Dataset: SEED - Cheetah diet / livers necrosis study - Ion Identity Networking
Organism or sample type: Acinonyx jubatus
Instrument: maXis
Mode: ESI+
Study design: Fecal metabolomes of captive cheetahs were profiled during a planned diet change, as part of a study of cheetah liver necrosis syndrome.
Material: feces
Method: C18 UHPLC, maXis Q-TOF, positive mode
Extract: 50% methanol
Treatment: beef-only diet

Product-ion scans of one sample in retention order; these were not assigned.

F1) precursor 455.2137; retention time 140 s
'86.060','5'
'116.072','7'
'132.065','8'
'150.076','4'
'161.070','8'
'186.087','5'
'195.076','71'
'196.084','6'
'223.072','100'
'224.074','20'
'294.145','7'
'322.141','8'

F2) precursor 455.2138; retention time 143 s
'116.071','14'
'120.045','1'
'122.061','2'
'133.076','1'
'149.071','2'
'161.073','3'
'166.050','4'
'167.082','2'
'179.080','2'
'195.077','74'
'196.080','6'
'213.090','2'
'223.072','100'
'224.075','15'
'225.075','2'
'232.145','4'
'294.146','9'
'295.150','1'
'322.140','6'
'323.143','1'

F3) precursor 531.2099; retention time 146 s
'130.088','4'
'134.062','5'
'175.118','4'
'187.103','4'
'200.140','4'
'223.078','5'
'269.129','100'
'270.132','21'
'281.132','4'
'308.132','4'
'315.133','4'
'325.152','10'
'335.143','5'
'352.176','4'
'353.151','9'
'354.144','6'
'380.162','15'
'381.156','8'
'384.101','4'
'384.154','4'
'385.149','5'
'402.167','29'

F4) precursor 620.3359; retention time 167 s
'129.102','5'
'269.936','3'
'289.944','7'
'329.959','4'
'331.957','12'
'351.963','9'
'353.956','5'
'373.965','4'
'391.975','4'
'393.972','17'
'395.966','4'
'413.980','15'
'415.977','11'
'416.957','4'
'455.988','18'
'457.981','7'
'475.995','22'
'477.991','36'
'478.983','4'
'540.008','100'
'541.010','12'
'558.017','34'

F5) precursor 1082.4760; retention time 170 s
'233.129','5'
'261.128','3'
'431.191','5'
'460.185','3'
'558.273','4'
'588.268','3'
'690.312','4'
'746.348','2'
'787.379','3'
'818.403','6'
'819.395','2'
'822.365','13'
'823.373','4'
'919.411','3'
'950.441','12'
'951.448','4'
'1082.474','100'

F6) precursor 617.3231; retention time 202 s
'86.097','6'
'158.093','5'
'173.092','5'
'175.120','8'
'176.121','3'
'187.146','4'
'215.140','4'
'271.177','5'
'272.178','5'
'326.172','3'
'327.177','4'
'331.956','4'
'393.972','6'
'413.976','3'
'455.989','5'
'475.994','5'
'477.991','10'
'540.007','30'
'558.017','9'
'613.366','5'
'614.371','100'
'615.372','26'

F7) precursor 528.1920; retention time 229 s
'98.976','2'
'120.083','2'
'136.922','1'
'196.942','4'
'211.150','1'
'214.954','7'
'232.961','4'
'255.212','2'
'335.238','1'
'389.194','3'
'409.138','2'
'425.220','3'
'427.149','3'
'469.158','5'
'487.165','39'
'488.171','8'
'489.175','4'
'505.176','100'
'506.177','27'
'507.176','9'
'508.179','2'
'523.188','5'

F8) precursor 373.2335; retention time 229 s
'85.030','7'
'120.078','7'
'279.480','5'
'288.479','7'
'297.489','12'
'298.484','6'
'373.235','100'

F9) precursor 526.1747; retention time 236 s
'86.097','2'
'148.003','2'
'154.930','3'
'214.956','3'
'369.173','13'
'387.184','14'
'388.191','4'
'405.190','9'
'406.197','2'
'423.201','8'
'467.142','2'
'485.094','4'
'485.149','63'
'486.152','20'
'487.153','6'
'488.156','2'
'489.142','2'
'503.158','100'
'504.161','24'
'505.162','16'
'521.173','6'
'522.179','2'

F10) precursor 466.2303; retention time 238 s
'110.070','1'
'120.080','1'
'156.076','3'
'166.086','2'
'180.101','2'
'211.122','1'
'212.127','1'
'225.135','2'
'226.143','2'
'270.136','2'
'271.144','4'
'272.148','2'
'283.143','2'
'284.151','3'
'285.159','20'
'286.162','4'
'306.103','1'
'343.162','19'
'344.171','100'
'345.174','22'
'346.174','2'
'466.231','3'

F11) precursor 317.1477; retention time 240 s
'105.033','3'
'106.067','9'
'107.069','3'
'120.079','4'
'124.074','2'
'132.081','8'
'134.060','21'
'135.066','12'
'136.075','10'
'148.075','100'
'149.057','7'
'149.079','12'
'150.091','4'
'166.086','50'
'167.087','3'
'174.092','3'
'176.070','25'
'177.076','4'
'194.080','64'
'195.083','5'
'229.131','5'
'257.127','5'

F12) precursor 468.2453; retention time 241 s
'110.071','2'
'120.082','3'
'156.076','4'
'166.084','1'
'177.053','2'
'180.100','1'
'212.128','1'
'225.140','3'
'271.146','4'
'283.145','2'
'285.157','13'
'286.167','3'
'288.085','2'
'296.195','2'
'343.163','15'
'344.171','100'
'345.174','28'
'346.174','3'
'422.297','2'
'466.235','1'
'466.290','1'
'468.248','7'

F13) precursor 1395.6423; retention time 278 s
'109.028','20'
'127.040','11'
'139.039','2'
'141.018','4'
'145.049','5'
'159.029','2'
'163.061','10'
'169.050','63'
'170.053','2'
'187.061','3'
'211.061','3'
'229.070','29'
'271.082','8'
'289.092','100'
'290.095','13'
'421.346','9'
'422.352','4'
'439.357','20'
'440.361','6'
'457.368','16'
'458.372','5'
'615.384','5'

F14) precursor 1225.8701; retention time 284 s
'241.195','1'
'337.254','4'
'338.257','1'
'355.264','85'
'356.267','21'
'357.272','2'
'373.275','100'
'374.278','28'
'375.282','3'
'391.286','20'
'392.288','5'
'781.561','2'
'799.570','4'
'800.569','3'
'801.576','1'
'817.583','6'
'818.584','5'
'819.588','1'

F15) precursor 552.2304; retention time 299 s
'147.117','7'
'393.213','12'
'395.226','85'
'396.229','19'
'411.220','19'
'412.223','6'
'413.237','100'
'414.239','19'
'415.242','4'
'429.227','6'
'431.249','36'
'432.252','8'
'491.177','5'
'493.192','80'
'494.197','22'
'495.198','8'
'509.189','10'
'511.202','59'
'512.206','19'
'513.202','8'
'527.197','6'
'529.214','5'

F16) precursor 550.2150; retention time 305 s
'393.208','4'
'411.221','31'
'412.222','8'
'413.229','3'
'429.233','35'
'430.239','9'
'431.223','2'
'447.243','96'
'448.247','19'
'449.249','5'
'465.256','3'
'509.188','48'
'510.196','13'
'511.188','5'
'527.200','100'
'528.200','30'
'529.203','7'
'531.323','2'
'545.209','26'
'546.214','8'
'547.206','3'
'547.338','3'

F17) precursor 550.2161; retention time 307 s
'395.227','66'
'396.229','14'
'411.222','25'
'413.237','97'
'414.240','19'
'429.230','30'
'431.249','49'
'432.249','13'
'447.241','41'
'449.251','16'
'493.196','78'
'494.187','12'
'509.187','39'
'511.204','74'
'512.205','16'
'527.197','59'
'528.204','26'
'529.214','100'
'529.320','18'
'530.214','16'
'547.324','41'
'548.326','27'

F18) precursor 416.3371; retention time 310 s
'85.030','3'
'93.071','1'
'95.087','2'
'121.101','1'
'122.061','1'
'130.066','11'
'131.067','2'
'136.076','3'
'159.118','1'
'164.075','2'
'166.086','26'
'167.089','2'
'180.104','6'
'235.123','2'
'277.140','2'
'280.124','2'
'295.145','100'
'296.148','15'
'297.151','2'
'301.154','2'
'339.249','1'
'416.334','4'

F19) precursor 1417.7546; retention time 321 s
'339.270','5'
'340.273','1'
'357.279','100'
'358.283','26'
'359.286','3'
'375.290','24'
'376.293','6'
'473.256','2'
'749.571','4'
'750.573','2'
'767.582','8'
'768.583','4'
'769.587','1'
'785.593','3'
'786.598','1'
'847.539','4'
'848.541','2'
'865.548','6'
'866.552','3'

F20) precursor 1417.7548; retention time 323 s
'339.269','6'
'357.280','100'
'358.283','26'
'359.287','4'
'375.291','23'
'376.293','6'
'423.365','5'
'424.367','2'
'441.373','8'
'442.378','3'
'473.258','3'
'599.395','3'
'635.412','2'
'749.568','4'
'750.574','2'
'767.581','7'
'768.584','4'
'785.590','2'
'847.541','4'
'848.541','2'
'865.553','5'
'866.550','3'

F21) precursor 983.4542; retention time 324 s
'129.055','8'
'142.939','9'
'357.277','20'
'358.281','9'
'397.273','64'
'398.273','12'
'423.360','13'
'511.202','22'
'517.219','11'
'529.216','33'
'530.214','6'
'531.217','6'
'547.227','7'
'548.224','6'
'679.380','6'
'747.335','6'
'787.516','10'
'788.529','10'
'885.484','100'
'886.484','58'
'887.491','21'
'981.482','16'

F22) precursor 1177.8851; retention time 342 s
'243.211','2'
'339.269','6'
'340.273','2'
'357.280','100'
'358.283','27'
'359.286','3'
'375.290','30'
'376.293','8'
'377.296','1'
'749.571','2'
'750.575','1'

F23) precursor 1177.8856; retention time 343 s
'243.212','2'
'339.269','6'
'340.272','1'
'357.280','100'
'358.283','26'
'359.286','3'
'375.290','26'
'376.294','7'
'377.297','1'
'749.571','1'

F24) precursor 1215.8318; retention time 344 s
'413.237','2'
'431.248','3'
'437.266','1'
'449.258','2'
'787.516','1'
'805.531','7'
'806.535','4'
'807.536','1'
'823.540','100'
'824.543','51'
'825.546','15'
'826.547','3'
'827.538','2'
'841.550','7'
'842.553','4'
'843.551','1'
'1215.831','4'

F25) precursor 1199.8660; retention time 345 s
'413.269','2'
'414.265','1'
'415.190','1'
'415.283','100'
'416.219','1'
'416.287','28'
'417.289','4'
'755.519','1'
'789.552','3'
'791.558','1'
'803.459','1'
'807.461','1'
'807.565','15'
'808.568','10'
'809.480','1'
'809.556','7'
'810.554','2'
'811.562','1'

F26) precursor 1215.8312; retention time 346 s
'413.266','2'
'435.250','47'
'436.253','14'
'437.255','2'
'447.245','2'
'465.254','2'
'624.863','2'
'805.524','2'
'819.509','75'
'820.512','82'
'821.519','100'
'822.524','44'
'823.531','23'
'824.533','9'
'825.526','46'
'826.531','23'
'827.531','9'
'828.533','2'
'837.511','4'
'838.526','5'
'839.537','2'
'1211.804','1'

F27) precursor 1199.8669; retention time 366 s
'357.280','1'
'415.283','100'
'416.286','26'
'417.289','5'
'433.293','14'
'434.297','3'
'608.421','1'
'608.921','1'
'807.574','19'
'808.578','10'
'809.580','3'

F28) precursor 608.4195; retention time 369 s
'149.131','4'
'161.132','5'
'163.147','3'
'215.182','3'
'221.154','5'
'247.168','4'
'261.185','3'
'275.201','4'
'339.268','5'
'357.280','100'
'358.282','24'
'359.288','5'
'413.237','10'
'429.232','7'
'431.248','31'
'432.251','10'
'447.244','9'
'448.249','3'
'449.259','42'
'450.262','11'
'467.268','16'
'468.272','5'

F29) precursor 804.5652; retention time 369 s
'357.279','19'
'358.283','5'
'375.289','1'
'413.267','28'
'414.272','7'
'415.283','100'
'416.286','18'
'417.289','2'
'433.293','15'
'434.297','2'
'449.260','1'
'608.419','2'
'608.919','1'

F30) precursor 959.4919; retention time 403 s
'109.030','4'
'169.049','7'
'331.108','4'
'959.497','100'
